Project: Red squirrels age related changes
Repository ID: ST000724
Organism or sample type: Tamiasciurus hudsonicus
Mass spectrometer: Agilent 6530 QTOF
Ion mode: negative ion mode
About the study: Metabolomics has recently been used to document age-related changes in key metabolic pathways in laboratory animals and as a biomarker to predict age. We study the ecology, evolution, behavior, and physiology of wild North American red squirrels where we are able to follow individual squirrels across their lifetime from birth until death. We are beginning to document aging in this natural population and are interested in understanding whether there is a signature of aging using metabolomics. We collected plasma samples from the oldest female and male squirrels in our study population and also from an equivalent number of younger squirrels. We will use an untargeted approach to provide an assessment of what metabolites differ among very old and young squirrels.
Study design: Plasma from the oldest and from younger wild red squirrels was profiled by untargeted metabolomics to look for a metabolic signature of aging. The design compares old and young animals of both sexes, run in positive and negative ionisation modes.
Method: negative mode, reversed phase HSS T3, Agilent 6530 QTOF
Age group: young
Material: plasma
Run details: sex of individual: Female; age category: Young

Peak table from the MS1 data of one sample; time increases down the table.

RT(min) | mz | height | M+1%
22.62 | 483.311 | 1.8e3 | -
22.62 | 648.363 | 1.7e3 | -
22.63 | 397.206 | 6.6e3 | 38
22.63 | 737.514 | 5.9e3 | 45
22.63 | 577.425 | 5.9e3 | -
22.63 | 913.586 | 4.2e3 | 66
22.63 | 760.592 | 2.9e3 | 46
22.63 | 842.485 | 1.9e3 | -
22.64 | 620.356 | 6.0e3 | -
22.64 | 624.302 | 2.3e3 | -
22.64 | 642.371 | 2.0e3 | -
22.64 | 696.368 | 1.8e3 | -
22.65 | 464.313 | 8.7e3 | 30
22.65 | 359.176 | 7.4e3 | 22
22.65 | 367.250 | 5.5e3 | 33
22.65 | 686.367 | 4.6e3 | 67
22.65 | 437.193 | 4.4e3 | -
22.65 | 401.147 | 4.1e3 | -
22.65 | 693.409 | 3.1e3 | 56
22.65 | 313.173 | 2.7e3 | -
22.65 | 383.257 | 2.4e3 | -
22.65 | 949.633 | 2.4e3 | -
22.65 | 430.146 | 2.3e3 | -
22.65 | 431.169 | 2.2e3 | -
22.65 | 337.153 | 1.9e3 | -
22.65 | 420.118 | 1.8e3 | -
22.65 | 353.198 | 1.6e3 | -
22.66 | 730.392 | 1.2e4 | 56
22.66 | 241.216 | 5.3e3 | -
22.66 | 717.546 | 4.1e3 | 51
22.66 | 986.618 | 3.1e3 | -
22.66 | 461.326 | 3.1e3 | -
22.66 | 488.152 | 2.9e3 | 44
22.66 | 449.149 | 2.8e3 | -
22.66 | 744.373 | 2.6e3 | 66
22.67 | 940.664 | 7.7e3 | 56
22.67 | 705.366 | 6.9e3 | 44
22.67 | 892.572 | 6.4e3 | 55
22.67 | 474.172 | 6.0e3 | 39
22.67 | 594.378 | 4.1e3 | -
22.67 | 401.290 | 3.9e3 | -
22.67 | 636.480 | 2.8e3 | -
22.67 | 353.301 | 1.6e3 | -
22.67 | 657.510 | 6.5e3 | 41
22.67 | 775.448 | 1.9e3 | -
22.68 | 439.342 | 8.8e3 | -
22.68 | 450.300 | 5.5e3 | -
22.68 | 303.225 | 4.5e3 | -
22.68 | 329.249 | 1.9e3 | -
22.69 | 355.285 | 1.1e4 | 21
22.69 | 437.327 | 6.7e3 | 31
22.69 | 453.350 | 1.8e3 | -
22.71 | 508.341 | 8.2e3 | 34
22.71 | 255.233 | 4.2e3 | -
22.71 | 287.224 | 3.3e3 | -
22.71 | 587.505 | 2.2e3 | -
22.71 | 435.312 | 1.7e3 | 36
22.72 | 392.302 | 6.3e3 | -
22.72 | 309.203 | 2.0e3 | -
22.72 | 637.355 | 4.8e3 | 26
22.73 | 659.507 | 8.3e3 | 50
22.73 | 967.633 | 6.9e3 | -
22.73 | 969.644 | 5.1e3 | -
22.73 | 735.425 | 5.0e3 | -
22.73 | 550.352 | 4.8e3 | 34
22.73 | 677.455 | 4.7e3 | -
22.73 | 476.188 | 4.7e3 | -
22.73 | 993.643 | 3.6e3 | -
22.73 | 626.325 | 3.0e3 | -
22.73 | 709.403 | 2.9e3 | -
22.73 | 715.407 | 2.1e3 | -
22.73 | 965.617 | 1.9e3 | -
22.73 | 733.417 | 1.8e3 | -
22.74 | 710.421 | 1.1e4 | 67
22.74 | 943.636 | 8.3e3 | -
22.74 | 944.644 | 8.1e3 | -
22.74 | 690.400 | 7.9e3 | 59
22.74 | 945.643 | 7.8e3 | 53
22.74 | 299.259 | 7.3e3 | 25
22.74 | 403.158 | 5.5e3 | 36
22.74 | 637.516 | 4.5e3 | -
22.74 | 894.589 | 4.1e3 | -
22.74 | 548.299 | 4.0e3 | -
22.74 | 426.303 | 2.8e3 | -
22.74 | 385.193 | 2.6e3 | -
22.74 | 724.406 | 2.4e3 | -
22.74 | 352.285 | 2.4e3 | -
22.74 | 548.362 | 2.3e3 | -
22.74 | 333.244 | 1.9e3 | -
22.74 | 725.409 | 1.8e3 | -
22.75 | 649.512 | 1.1e4 | -
22.75 | 870.584 | 8.2e3 | 54
22.75 | 394.266 | 5.5e3 | -
22.75 | 852.607 | 5.4e3 | 55
22.75 | 433.331 | 3.6e3 | 29
22.75 | 685.408 | 3.5e3 | -
22.75 | 422.135 | 3.0e3 | 38
22.75 | 545.386 | 1.8e3 | -
22.75 | 682.390 | 1.8e3 | -
22.75 | 901.651 | 1.7e3 | -
22.75 | 354.300 | 1.7e3 | -
22.75 | 427.317 | 1.7e3 | -
22.76 | 920.649 | 1.1e4 | 85
22.76 | 459.296 | 8.1e3 | 26
22.76 | 466.167 | 7.8e3 | 43
22.76 | 885.552 | 5.4e3 | -
22.76 | 321.179 | 3.8e3 | -
22.76 | 361.191 | 3.5e3 | -
22.76 | 740.521 | 3.5e3 | 55
22.76 | 117.929 | 3.3e3 | -
22.76 | 431.315 | 2.9e3 | -
22.76 | 862.554 | 2.7e3 | 53
22.76 | 614.509 | 2.6e3 | -
22.76 | 353.201 | 2.6e3 | -
22.76 | 907.673 | 2.6e3 | 63
22.76 | 421.329 | 2.5e3 | -
22.76 | 475.298 | 2.5e3 | -
22.76 | 275.168 | 2.4e3 | -
22.76 | 674.442 | 2.3e3 | -
22.76 | 293.180 | 2.2e3 | -
22.76 | 451.334 | 2.2e3 | -
22.76 | 438.198 | 2.2e3 | -
22.76 | 469.344 | 1.9e3 | -
22.76 | 924.647 | 1.9e3 | 75
22.76 | 684.422 | 1.9e3 | -
22.77 | 661.399 | 8.1e3 | -
22.77 | 700.401 | 8.1e3 | 61
22.77 | 440.078 | 7.6e3 | -
22.77 | 442.072 | 7.3e3 | -
22.77 | 436.124 | 6.4e3 | -
22.77 | 455.244 | 6.0e3 | -
22.77 | 423.233 | 5.4e3 | -
22.77 | 215.033 | 4.9e3 | -
22.77 | 877.657 | 4.6e3 | 62
22.77 | 438.124 | 4.1e3 | -
22.77 | 443.315 | 4.1e3 | 37
22.77 | 453.354 | 3.9e3 | 29
22.77 | 640.404 | 3.3e3 | -
22.77 | 193.857 | 3.2e3 | -
22.77 | 725.569 | 3.1e3 | 63
22.77 | 574.315 | 3.1e3 | -
22.77 | 491.347 | 3.0e3 | -
22.77 | 910.619 | 2.9e3 | 60
22.77 | 934.636 | 2.8e3 | 73
22.77 | 664.397 | 2.6e3 | 67
22.77 | 444.071 | 2.3e3 | -
22.77 | 467.349 | 2.1e3 | -
22.77 | 425.223 | 2.1e3 | -
22.77 | 990.682 | 2.1e3 | 74
22.77 | 217.031 | 2.0e3 | -
22.77 | 703.494 | 2.0e3 | -
22.77 | 456.241 | 1.9e3 | -
22.77 | 808.538 | 1.9e3 | -
22.77 | 858.523 | 1.8e3 | -
22.77 | 672.425 | 1.7e3 | -
22.77 | 110.976 | 1.7e3 | -
22.77 | 415.207 | 1.2e4 | 24
22.77 | 369.243 | 1.0e4 | -
22.77 | 883.675 | 8.0e3 | 68
22.77 | 658.392 | 5.3e3 | -
22.77 | 584.351 | 5.0e3 | -
22.77 | 191.860 | 4.5e3 | -
22.77 | 442.155 | 4.3e3 | 38
22.77 | 659.396 | 4.2e3 | -
22.77 | 396.140 | 3.6e3 | -
22.77 | 951.663 | 3.5e3 | 66
22.77 | 153.868 | 3.4e3 | -
22.77 | 424.154 | 3.4e3 | 43
22.77 | 155.866 | 2.2e3 | -
22.77 | 963.622 | 1.9e3 | 83
22.77 | 719.506 | 1.9e3 | -
22.77 | 586.351 | 1.9e3 | -
22.77 | 750.406 | 1.9e3 | -
22.77 | 458.136 | 1.8e3 | -
22.77 | 102.935 | 1.8e3 | -
22.77 | 681.388 | 1.7e3 | -
22.78 | 717.435 | 3.5e3 | 53
22.78 | 433.172 | 2.9e3 | -
22.78 | 816.609 | 2.5e3 | -
22.78 | 746.436 | 2.0e3 | 65
22.78 | 474.309 | 1.9e3 | -
22.78 | 414.128 | 1.8e3 | -
22.78 | 732.423 | 1.7e3 | -
22.79 | 405.174 | 4.4e3 | 27
22.79 | 694.429 | 4.1e3 | 59
22.79 | 708.440 | 3.3e3 | -
22.79 | 651.393 | 2.8e3 | -
22.79 | 709.438 | 2.4e3 | -
22.79 | 483.194 | 2.1e3 | -
22.80 | 630.398 | 5.6e3 | -
22.80 | 570.452 | 3.1e3 | -
22.80 | 386.133 | 3.0e3 | -
22.80 | 676.409 | 2.1e3 | -
22.80 | 653.381 | 1.9e3 | -
22.80 | 394.182 | 1.7e3 | -
22.80 | 450.176 | 1.6e3 | -
22.81 | 335.221 | 7.4e3 | 23
22.81 | 674.423 | 6.6e3 | 54
22.81 | 367.159 | 4.8e3 | 35
22.81 | 599.506 | 3.6e3 | 50
